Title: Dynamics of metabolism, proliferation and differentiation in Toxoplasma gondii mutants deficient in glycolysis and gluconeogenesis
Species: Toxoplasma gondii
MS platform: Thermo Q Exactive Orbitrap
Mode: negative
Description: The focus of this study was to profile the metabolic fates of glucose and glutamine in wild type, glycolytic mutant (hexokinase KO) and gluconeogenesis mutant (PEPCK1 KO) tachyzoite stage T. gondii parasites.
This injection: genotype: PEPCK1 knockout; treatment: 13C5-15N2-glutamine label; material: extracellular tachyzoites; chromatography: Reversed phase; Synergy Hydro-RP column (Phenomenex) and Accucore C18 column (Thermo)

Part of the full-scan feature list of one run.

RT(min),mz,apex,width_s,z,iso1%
1.04,570.620,9.7e4,3,-,-
1.04,385.904,9.3e4,4,-,-
1.04,532.876,9.3e4,2,-,-
1.04,728.761,9.1e4,1,-,-
1.04,312.028,8.6e4,2,-,-
1.05,216.981,3.1e5,7,-,-
1.05,488.894,3.1e5,5,-,-
1.05,347.918,2.8e5,5,-,-
1.05,349.915,2.8e5,5,-,-
1.05,482.949,2.6e5,6,-,-
1.05,305.933,2.6e5,4,-,-
1.05,410.721,2.1e5,4,-,-
1.05,673.046,2.0e5,5,-,-
1.05,468.680,2.0e5,3,-,-
1.05,612.843,1.9e5,5,-,-
1.05,176.009,1.8e5,3,-,-
1.05,702.758,1.5e5,3,-,-
1.05,363.892,1.4e5,4,-,-
1.05,584.844,1.4e5,4,-,-
1.05,340.783,1.4e5,3,-,-
1.05,327.135,1.3e5,2,-,-
1.05,714.783,1.3e5,3,-,-
1.05,351.912,1.1e5,3,-,-
1.05,586.594,1.1e5,3,-,-
1.05,796.658,1.0e5,3,-,-
1.05,460.738,9.9e4,3,-,-
1.05,455.889,8.4e4,3,-,-
1.05,222.868,2.4e5,5,-,-
1.05,124.006,2.1e5,2,-,-
1.05,250.089,1.8e5,2,-,-
1.05,209.027,1.4e5,2,-,-
1.05,334.896,9.4e4,3,-,-
1.05,500.874,9.2e4,3,-,-
1.06,209.081,2.7e5,8,-,-
1.06,151.075,2.6e5,3,-,-
1.06,357.003,2.5e5,7,-,-
1.06,245.043,2.1e5,3,-,-
1.06,274.940,1.9e5,6,-,-
1.06,208.934,1.9e5,3,-,-
1.06,225.992,1.8e5,5,-,-
1.06,251.115,1.6e5,3,-,-
1.06,217.029,1.5e5,4,-,-
1.06,164.038,1.5e5,4,-,-
1.06,283.105,1.3e5,2,-,-
1.06,423.848,1.3e5,5,-,-
1.06,230.997,1.3e5,3,-,-
1.06,413.968,1.3e5,6,-,-
1.06,165.040,1.2e5,2,-,-
1.06,528.636,1.2e5,4,-,-
1.06,442.677,1.2e5,3,-,-
1.06,275.054,1.1e5,3,-,-
1.06,451.895,1.1e5,5,-,-
1.06,253.009,1.1e5,3,-,-
1.06,473.864,1.1e5,3,-,-
1.06,398.741,1.0e5,3,-,-
1.06,205.001,1.0e5,3,-,-
1.06,450.709,9.7e4,3,-,-
1.06,222.915,9.1e4,2,-,-
1.06,212.839,3.2e5,7,-,-
1.06,352.763,2.6e5,5,-,-
1.06,586.841,2.5e5,4,-,-
1.06,546.854,2.3e5,5,-,-
1.06,407.873,2.0e5,5,-,-
1.06,396.744,2.0e5,7,-,-
1.06,350.765,1.8e5,5,-,-
1.06,354.760,1.7e5,6,-,-
1.06,342.734,1.7e5,4,-,-
1.06,720.729,1.6e5,3,-,-
1.06,224.819,1.4e5,6,-,-
1.06,402.689,1.4e5,5,-,-
1.06,209.021,1.3e5,4,-,-
1.06,459.838,1.2e5,4,-,-
1.06,517.796,1.2e5,3,-,-
1.06,423.997,1.1e5,2,-,-
1.06,463.834,1.1e5,2,-,-
1.06,456.700,1.1e5,3,-,-
1.06,618.788,9.8e4,3,-,-
1.06,512.662,9.6e4,3,-,-
1.06,667.955,9.5e4,2,-,-
1.06,189.087,8.3e4,1,-,-
1.06,609.996,8.2e4,4,-,-
1.07,526.885,3.2e5,4,-,-
1.07,596.870,3.1e5,4,-,-
1.07,412.141,2.7e5,4,-,-
1.07,299.043,2.2e5,6,-,-
1.07,470.114,2.2e5,7,-,-
1.07,454.703,2.1e5,4,-,-
1.07,139.983,2.0e5,2,-,-
1.07,226.816,2.0e5,6,-,-
1.07,288.769,1.9e5,4,-,-
1.07,267.977,1.8e5,6,-,-
1.07,281.098,1.7e5,2,-,-
1.07,644.800,1.6e5,3,-,-
1.07,443.863,1.5e5,4,-,-
1.07,392.751,1.4e5,4,-,-
1.07,458.651,1.3e5,5,-,-
1.07,671.048,1.3e5,5,-,-
1.07,397.122,1.3e5,3,-,-
1.07,168.857,1.2e5,4,-,-
1.07,330.754,1.2e5,2,-,-
